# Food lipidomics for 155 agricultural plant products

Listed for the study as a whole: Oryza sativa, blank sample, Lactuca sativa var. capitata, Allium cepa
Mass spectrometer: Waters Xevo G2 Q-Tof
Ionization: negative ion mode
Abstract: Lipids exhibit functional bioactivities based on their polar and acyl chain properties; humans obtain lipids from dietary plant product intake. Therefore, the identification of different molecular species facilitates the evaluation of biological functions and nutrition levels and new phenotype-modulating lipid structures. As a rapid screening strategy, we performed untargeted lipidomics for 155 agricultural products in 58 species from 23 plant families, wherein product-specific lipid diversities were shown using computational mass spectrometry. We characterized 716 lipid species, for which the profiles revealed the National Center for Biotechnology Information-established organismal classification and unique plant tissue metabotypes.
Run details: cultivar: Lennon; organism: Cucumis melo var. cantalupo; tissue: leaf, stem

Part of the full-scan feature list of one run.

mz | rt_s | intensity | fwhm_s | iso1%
297.869 | 109 | 2.7e2 | 4 | -
671.468 | 109 | 2.1e2 | 4 | -
693.453 | 109 | 2.4e2 | 5 | -
136.051 | 109 | 2.3e2 | 4 | -
837.514 | 110 | 5.3e2 | 2 | -
243.903 | 110 | 2.9e2 | 3 | -
646.129 | 110 | 3.3e2 | 3 | -
611.332 | 110 | 2.2e2 | 4 | -
724.441 | 110 | 2.1e2 | 3 | -
110.036 | 111 | 2.4e2 | 5 | -
755.425 | 111 | 1.9e2 | 2 | -
597.315 | 111 | 2.2e2 | 4 | -
180.839 | 112 | 5.4e2 | 6 | -
261.892 | 112 | 5.2e2 | 7 | -
723.438 | 112 | 5.1e2 | 5 | -
691.437 | 112 | 1.9e2 | 5 | -
740.432 | 112 | 5.3e2 | 4 | -
297.866 | 112 | 3.3e2 | 3 | -
299.867 | 113 | 3.9e2 | 3 | -
142.881 | 113 | 2.0e2 | 2 | -
162.839 | 113 | 2.0e2 | 4 | -
144.881 | 113 | 2.5e2 | 3 | -
786.431 | 113 | 5.8e2 | 7 | -
777.407 | 113 | 3.5e2 | 2 | -
148.056 | 113 | 3.0e2 | 2 | -
123.057 | 113 | 2.6e2 | 3 | -
693.448 | 114 | 5.0e2 | 1 | -
803.441 | 114 | 4.8e2 | 2 | -
144.926 | 114 | 3.4e2 | 2 | -
758.390 | 114 | 2.8e2 | 2 | -
315.835 | 114 | 1.9e2 | 3 | -
757.398 | 114 | 4.0e2 | 4 | -
767.425 | 115 | 7.4e2 | 6 | 71
759.407 | 115 | 4.5e2 | 5 | -
900.424 | 115 | 4.0e2 | 2 | -
223.838 | 115 | 2.8e2 | 3 | -
137.014 | 115 | 2.9e2 | 1 | -
671.461 | 115 | 3.9e2 | 1 | -
144.921 | 115 | 2.6e2 | 2 | -
257.823 | 115 | 5.7e2 | 3 | -
899.415 | 115 | 5.3e2 | 3 | -
351.219 | 115 | 2.9e2 | 3 | -
206.977 | 115 | 2.3e2 | 2 | -
776.414 | 116 | 5.3e2 | 3 | 52
786.445 | 116 | 2.6e2 | 3 | -
739.419 | 116 | 3.0e2 | 2 | -
109.040 | 116 | 7.0e2 | 4 | -
1000.551 | 116 | 4.9e2 | 4 | -
771.180 | 116 | 3.8e2 | 3 | -
297.871 | 116 | 2.9e2 | 2 | -
121.042 | 116 | 2.3e2 | 2 | -
134.038 | 116 | 2.0e2 | 2 | -
110.041 | 117 | 1.9e2 | 2 | -
454.281 | 117 | 3.4e2 | 2 | -
148.051 | 117 | 2.5e2 | 2 | -
257.818 | 117 | 6.3e2 | 2 | -
320.723 | 117 | 3.3e2 | 2 | -
669.441 | 117 | 2.6e2 | 2 | -
695.475 | 118 | 1.9e2 | 3 | -
199.807 | 118 | 4.9e2 | 5 | -
297.867 | 118 | 2.3e2 | 2 | -
672.473 | 118 | 1.9e2 | 3 | -
160.846 | 119 | 2.8e2 | 2 | -
162.840 | 119 | 2.4e2 | 6 | -
255.820 | 119 | 4.7e2 | 3 | -
148.051 | 119 | 2.2e2 | 2 | -
259.814 | 119 | 2.9e2 | 2 | -
757.404 | 119 | 2.0e2 | 3 | -
324.708 | 120 | 3.3e2 | 3 | -
784.416 | 120 | 3.0e2 | 1 | -
671.467 | 120 | 2.1e2 | 1 | -
771.178 | 120 | 3.5e2 | 8 | -
144.883 | 120 | 2.9e2 | 2 | -
514.100 | 120 | 3.1e2 | 3 | -
723.437 | 120 | 2.4e2 | 3 | -
669.452 | 121 | 5.7e2 | 4 | -
148.055 | 121 | 1.9e2 | 3 | -
320.718 | 122 | 5.5e2 | 3 | -
476.121 | 122 | 5.2e2 | 1 | -
478.115 | 122 | 3.3e2 | 2 | -
142.884 | 122 | 2.4e2 | 4 | -
160.842 | 122 | 3.1e2 | 6 | -
299.870 | 123 | 3.7e2 | 3 | -
201.801 | 123 | 3.5e2 | 2 | -
263.889 | 123 | 3.0e2 | 1 | -
137.009 | 123 | 3.0e2 | 2 | -
187.865 | 123 | 2.1e2 | 3 | -
199.804 | 123 | 7.1e2 | 4 | -
257.820 | 123 | 6.0e2 | 8 | -
261.898 | 124 | 3.4e2 | 2 | -
243.900 | 124 | 2.7e2 | 2 | -
671.464 | 124 | 2.8e2 | 6 | -
322.715 | 124 | 2.7e2 | 3 | -
669.464 | 124 | 2.8e2 | 2 | -
255.825 | 125 | 5.6e2 | 4 | -
116.930 | 125 | 5.1e2 | 1 | -
144.925 | 125 | 3.2e2 | 3 | -
713.407 | 125 | 2.8e2 | 4 | -
769.441 | 125 | 4.0e2 | 1 | -
693.443 | 125 | 2.6e2 | 2 | -
121.044 | 125 | 2.5e2 | 1 | -
255.822 | 125 | 6.6e2 | 2 | -
916.493 | 125 | 2.0e2 | 3 | -
917.477 | 126 | 3.4e2 | 2 | -
162.843 | 126 | 2.7e2 | 2 | -
148.052 | 126 | 2.3e2 | 2 | -
915.499 | 126 | 4.8e2 | 3 | -
656.206 | 126 | 2.5e2 | 3 | -
303.943 | 127 | 2.5e2 | 2 | -
210.952 | 127 | 2.5e2 | 3 | -
807.458 | 127 | 1.9e2 | 2 | -
669.455 | 127 | 5.1e2 | 4 | -
884.516 | 127 | 4.7e2 | 2 | -
142.881 | 127 | 4.1e2 | 2 | -
116.929 | 127 | 3.0e2 | 2 | -
257.816 | 128 | 4.2e2 | 2 | -
670.463 | 128 | 2.1e2 | 2 | -
320.718 | 128 | 3.4e2 | 2 | -
160.843 | 128 | 3.3e2 | 3 | -
693.454 | 128 | 2.8e2 | 4 | -
144.881 | 129 | 3.6e2 | 3 | -
723.433 | 129 | 2.6e2 | 3 | -
199.805 | 129 | 5.3e2 | 5 | -
297.872 | 129 | 2.0e2 | 5 | -
805.511 | 129 | 4.3e2 | 3 | -
769.446 | 129 | 2.8e2 | 5 | -
884.497 | 129 | 7.2e2 | 3 | 56
927.500 | 129 | 2.5e2 | 4 | -
136.052 | 129 | 2.2e2 | 6 | -
851.513 | 130 | 6.2e2 | 2 | -
857.484 | 130 | 5.7e2 | 3 | -
867.515 | 130 | 4.6e2 | 3 | -
823.516 | 130 | 2.6e2 | 3 | -
123.056 | 130 | 2.4e2 | 6 | -
320.711 | 130 | 2.2e2 | 3 | -
868.518 | 130 | 5.0e2 | 3 | -
121.042 | 130 | 3.1e2 | 3 | -
936.483 | 130 | 2.4e2 | 3 | -
873.474 | 131 | 4.6e2 | 4 | -
901.499 | 131 | 3.6e2 | 4 | -
820.501 | 131 | 3.2e2 | 2 | -
803.492 | 131 | 2.8e2 | 4 | -
675.255 | 131 | 2.0e2 | 3 | -
137.008 | 131 | 1.9e2 | 6 | -
600.340 | 131 | 7.0e2 | 4 | -
873.492 | 131 | 6.4e2 | 4 | -
673.254 | 131 | 4.8e2 | 3 | -
724.343 | 132 | 4.3e2 | 3 | -
669.449 | 132 | 4.3e2 | 6 | -
691.421 | 132 | 2.2e2 | 3 | -
691.456 | 133 | 3.0e2 | 4 | -
602.345 | 133 | 2.9e2 | 5 | -
221.843 | 133 | 5.4e2 | 3 | -
662.341 | 133 | 3.4e2 | 6 | -
255.826 | 134 | 3.6e2 | 2 | -
724.360 | 134 | 3.4e2 | 4 | -
739.431 | 134 | 2.8e2 | 4 | -
134.036 | 134 | 2.2e2 | 7 | -
873.502 | 134 | 2.5e2 | 1 | -
624.384 | 135 | 2.4e2 | 3 | -
160.843 | 135 | 2.5e2 | 2 | -
121.041 | 135 | 2.4e2 | 3 | -
107.025 | 135 | 2.4e2 | 3 | -
261.894 | 135 | 3.4e2 | 2 | -
401.085 | 135 | 3.1e2 | 3 | -
101.934 | 135 | 2.4e2 | 4 | -
671.470 | 135 | 2.3e2 | 2 | -
670.457 | 136 | 2.2e2 | 4 | -
263.889 | 136 | 2.5e2 | 2 | -
259.813 | 136 | 2.2e2 | 2 | -
669.459 | 136 | 4.5e2 | 3 | -
162.836 | 136 | 2.4e2 | 3 | -
691.432 | 137 | 2.4e2 | 2 | -
772.174 | 137 | 2.0e2 | 3 | -
320.717 | 137 | 3.1e2 | 4 | -
243.900 | 137 | 2.6e2 | 4 | -
672.476 | 137 | 2.1e2 | 2 | -
257.819 | 138 | 5.6e2 | 2 | -
771.177 | 138 | 3.3e2 | 3 | -
199.847 | 138 | 2.2e2 | 3 | -
116.928 | 138 | 2.3e2 | 2 | -
669.451 | 139 | 7.4e2 | 2 | -
107.021 | 139 | 2.2e2 | 3 | -
297.866 | 139 | 1.9e2 | 4 | -
493.316 | 139 | 2.6e2 | 1 | -
162.840 | 139 | 2.5e2 | 3 | -
110.023 | 139 | 1.9e2 | 2 | -
695.465 | 140 | 3.7e2 | 4 | -
672.467 | 140 | 3.0e2 | 2 | -
692.451 | 140 | 2.2e2 | 1 | -
134.894 | 140 | 2.7e2 | 2 | -
146.038 | 140 | 1.9e2 | 2 | -
101.931 | 140 | 2.7e2 | 2 | -
261.891 | 140 | 3.2e2 | 2 | -
159.977 | 141 | 3.5e2 | 1 | -
670.453 | 141 | 3.0e2 | 4 | -
134.037 | 141 | 2.8e2 | 1 | -
693.447 | 141 | 5.0e2 | 6 | -
867.436 | 141 | 3.9e2 | 2 | -
299.862 | 141 | 2.3e2 | 4 | -
225.801 | 142 | 2.2e2 | 2 | -
610.380 | 142 | 6.6e2 | 4 | -
1013.557 | 143 | 2.4e2 | 4 | -
200.859 | 143 | 2.0e2 | 4 | -
783.438 | 143 | 1.9e2 | 2 | -
771.183 | 143 | 3.3e2 | 5 | -
396.113 | 143 | 2.9e2 | 4 | -
121.039 | 143 | 1.9e2 | 4 | -
983.565 | 143 | 3.4e2 | 3 | -
406.145 | 144 | 3.9e2 | 2 | -
144.922 | 144 | 2.9e2 | 2 | -
160.841 | 144 | 2.2e2 | 4 | -
438.062 | 144 | 3.4e2 | 3 | -
691.438 | 144 | 3.1e2 | 4 | -
224.830 | 144 | 2.3e2 | 2 | -
377.139 | 144 | 7.3e2 | 3 | -
440.055 | 144 | 3.7e2 | 3 | -
756.428 | 144 | 2.0e2 | 4 | -
378.150 | 145 | 5.9e2 | 3 | -
319.770 | 145 | 1.9e2 | 3 | -
257.820 | 146 | 4.3e2 | 1 | -
870.494 | 146 | 2.8e2 | 3 | -
144.881 | 146 | 2.5e2 | 5 | -
144.917 | 146 | 3.1e2 | 1 | -
142.884 | 146 | 2.8e2 | 10 | -
101.934 | 146 | 2.3e2 | 2 | -
225.801 | 146 | 2.0e2 | 2 | -
695.470 | 147 | 2.3e2 | 4 | -
697.481 | 147 | 2.3e2 | 2 | -
799.488 | 147 | 5.1e2 | 2 | 52
221.844 | 147 | 6.5e2 | 3 | -
480.310 | 147 | 3.7e2 | 3 | -
816.474 | 147 | 2.3e2 | 1 | -
243.899 | 147 | 1.9e2 | 6 | -
568.365 | 148 | 4.0e2 | 2 | -
869.478 | 148 | 7.1e2 | 4 | -
670.465 | 148 | 3.3e2 | 1 | -
695.455 | 148 | 3.2e2 | 2 | -
259.815 | 148 | 2.0e2 | 4 | -
853.472 | 148 | 5.7e2 | 2 | -
854.490 | 149 | 4.4e2 | 1 | -
136.051 | 149 | 2.8e2 | 2 | -
99.928 | 149 | 2.7e2 | 2 | -
255.826 | 149 | 7.2e2 | 2 | -
848.489 | 149 | 5.1e2 | 2 | -
671.468 | 149 | 4.2e2 | 4 | -
693.449 | 150 | 3.4e2 | 3 | -
144.885 | 150 | 2.0e2 | 3 | -
863.494 | 150 | 4.9e2 | 3 | -
134.034 | 150 | 2.2e2 | 1 | -
257.822 | 150 | 6.8e2 | 5 | -
695.468 | 150 | 3.6e2 | 3 | -
856.528 | 150 | 2.1e2 | 4 | -
691.436 | 151 | 3.3e2 | 2 | -
115.918 | 151 | 2.3e2 | 3 | -
322.714 | 151 | 4.6e2 | 1 | -
610.377 | 151 | 3.2e2 | 3 | -
771.164 | 151 | 2.6e2 | 4 | -
747.460 | 151 | 3.8e2 | 1 | -
671.459 | 152 | 4.1e2 | 3 | -
243.902 | 152 | 2.7e2 | 2 | -
136.051 | 152 | 2.0e2 | 1 | -
255.822 | 152 | 6.4e2 | 2 | -
116.026 | 152 | 4.1e2 | 1 | -
884.486 | 152 | 3.2e2 | 2 | -
760.252 | 152 | 2.0e2 | 5 | -
773.450 | 152 | 3.2e2 | 1 | -
663.416 | 152 | 2.0e2 | 4 | -
123.056 | 152 | 1.9e2 | 3 | -
841.482 | 152 | 3.9e2 | 2 | -
851.506 | 153 | 6.0e2 | 2 | -
320.716 | 153 | 4.2e2 | 4 | -
691.429 | 153 | 3.7e2 | 4 | -
868.510 | 153 | 2.5e2 | 2 | -
144.924 | 153 | 3.1e2 | 6 | -
853.515 | 153 | 2.0e2 | 2 | -
324.711 | 153 | 1.9e2 | 2 | -
805.509 | 153 | 2.2e2 | 3 | -
187.860 | 153 | 2.0e2 | 1 | -
867.509 | 153 | 3.4e2 | 2 | -
106.040 | 153 | 2.9e2 | 1 | -
173.112 | 153 | 1.9e2 | 2 | -
134.034 | 154 | 4.3e2 | 2 | -
144.881 | 154 | 4.2e2 | 2 | -
863.490 | 154 | 1.9e2 | 2 | -
693.443 | 154 | 4.9e2 | 3 | -
162.837 | 154 | 3.0e2 | 4 | -
137.011 | 154 | 2.3e2 | 3 | -
637.388 | 154 | 3.9e2 | 2 | -
653.423 | 154 | 6.5e2 | 3 | 29
136.054 | 155 | 2.4e2 | 3 | -
101.934 | 155 | 2.1e2 | 2 | -
257.818 | 155 | 4.2e2 | 3 | -
156.979 | 155 | 2.8e2 | 2 | -
144.877 | 155 | 2.6e2 | 3 | -
672.471 | 155 | 3.9e2 | 1 | -
634.404 | 155 | 3.8e2 | 2 | -
121.041 | 155 | 3.4e2 | 2 | -
694.450 | 155 | 2.1e2 | 1 | -
255.824 | 156 | 5.3e2 | 4 | -
762.255 | 156 | 5.2e2 | 2 | -
635.397 | 156 | 4.8e2 | 2 | -
647.420 | 156 | 3.3e2 | 5 | -
853.495 | 156 | 2.4e2 | 3 | -
160.846 | 157 | 2.2e2 | 2 | -
870.538 | 157 | 2.1e2 | 2 | -
180.839 | 157 | 6.8e2 | 15 | -
822.518 | 157 | 3.8e2 | 6 | -
137.010 | 157 | 2.0e2 | 3 | -
836.547 | 157 | 2.4e2 | 2 | -
199.805 | 158 | 6.7e2 | 4 | -
257.821 | 158 | 3.9e2 | 2 | -
843.488 | 158 | 2.0e2 | 2 | -
841.486 | 158 | 6.6e2 | 3 | -
837.557 | 158 | 2.4e2 | 4 | -
821.507 | 158 | 5.6e2 | 3 | -
903.483 | 158 | 2.5e2 | 2 | -
123.053 | 158 | 1.9e2 | 2 | -
144.921 | 158 | 1.9e2 | 5 | -
981.468 | 158 | 2.6e2 | 3 | -
243.895 | 158 | 2.5e2 | 2 | -
916.560 | 159 | 7.1e2 | 5 | 69
884.511 | 159 | 5.7e2 | 4 | -
695.451 | 159 | 4.0e2 | 3 | -
853.495 | 159 | 3.9e2 | 2 | -
849.502 | 159 | 1.9e2 | 3 | -
784.475 | 160 | 5.5e2 | 2 | -
101.933 | 160 | 3.4e2 | 2 | -
322.714 | 160 | 2.4e2 | 1 | -
257.817 | 160 | 7.0e2 | 4 | -
223.839 | 160 | 2.5e2 | 1 | -
805.510 | 160 | 2.3e2 | 3 | -
136.052 | 160 | 3.2e2 | 2 | -
803.497 | 160 | 2.4e2 | 2 | -
771.173 | 160 | 2.1e2 | 4 | -
869.500 | 161 | 2.8e2 | 2 | -
106.043 | 161 | 2.6e2 | 5 | -
885.503 | 161 | 2.8e2 | 3 | -
398.133 | 161 | 2.3e2 | 1 | -
201.803 | 161 | 2.2e2 | 2 | -
1014.557 | 161 | 7.2e2 | 1 | -
255.823 | 161 | 5.5e2 | 4 | -
123.058 | 161 | 2.6e2 | 3 | -
692.444 | 162 | 2.2e2 | 2 | -
180.838 | 162 | 6.5e2 | 5 | -
645.417 | 162 | 5.0e2 | 5 | -
646.420 | 162 | 3.9e2 | 3 | -
695.463 | 162 | 2.8e2 | 3 | -
635.391 | 162 | 2.3e2 | 2 | -
101.934 | 162 | 2.8e2 | 3 | -
671.464 | 163 | 5.1e2 | 7 | -
760.254 | 163 | 4.8e2 | 1 | -
762.248 | 163 | 3.5e2 | 3 | -
1082.561 | 163 | 3.3e2 | 4 | -
134.038 | 163 | 3.0e2 | 3 | -
1081.586 | 163 | 2.9e2 | 3 | -
988.563 | 164 | 4.2e2 | 2 | -
107.024 | 164 | 4.0e2 | 2 | -
299.202 | 164 | 3.0e2 | 3 | -
137.006 | 164 | 2.4e2 | 2 | -
1053.595 | 164 | 2.1e2 | 2 | -
999.591 | 164 | 4.8e2 | 2 | -
781.466 | 164 | 3.7e2 | 3 | -
123.052 | 164 | 2.9e2 | 2 | -
1085.500 | 164 | 2.5e2 | 2 | 108
761.238 | 164 | 2.2e2 | 2 | -
1035.572 | 164 | 2.2e2 | 3 | -
1051.604 | 164 | 2.0e2 | 2 | -
989.543 | 164 | 6.1e2 | 3 | -
221.845 | 164 | 5.5e2 | 2 | -
1085.487 | 164 | 2.3e2 | 2 | -
217.847 | 164 | 2.0e2 | 4 | -
1016.577 | 164 | 3.5e2 | 3 | -
1057.578 | 164 | 2.4e2 | 2 | -
988.541 | 165 | 4.6e2 | 2 | -
1128.551 | 165 | 4.2e2 | 4 | -
144.879 | 165 | 2.5e2 | 1 | -
989.559 | 165 | 5.6e2 | 1 | -
1052.588 | 165 | 4.2e2 | 3 | -
1129.573 | 165 | 3.3e2 | 2 | -
1053.574 | 165 | 2.4e2 | 3 | -
1111.540 | 165 | 3.9e2 | 2 | -
322.710 | 165 | 2.2e2 | 2 | -
693.453 | 165 | 4.9e2 | 7 | -
320.717 | 165 | 2.2e2 | 2 | -
645.426 | 166 | 4.4e2 | 2 | -
142.879 | 166 | 3.3e2 | 4 | -
107.025 | 166 | 2.8e2 | 1 | -
134.035 | 166 | 2.7e2 | 2 | -
672.458 | 166 | 2.0e2 | 2 | -
137.009 | 166 | 2.8e2 | 3 | -
1053.454 | 166 | 2.0e2 | 2 | -
1049.537 | 166 | 3.3e2 | 2 | -
106.042 | 166 | 3.1e2 | 1 | -
180.841 | 166 | 6.7e2 | 9 | -
856.516 | 166 | 2.9e2 | 2 | -
691.436 | 166 | 2.8e2 | 3 | -
322.716 | 167 | 3.2e2 | 2 | -
221.840 | 167 | 6.4e2 | 3 | -
845.470 | 167 | 2.5e2 | 2 | -
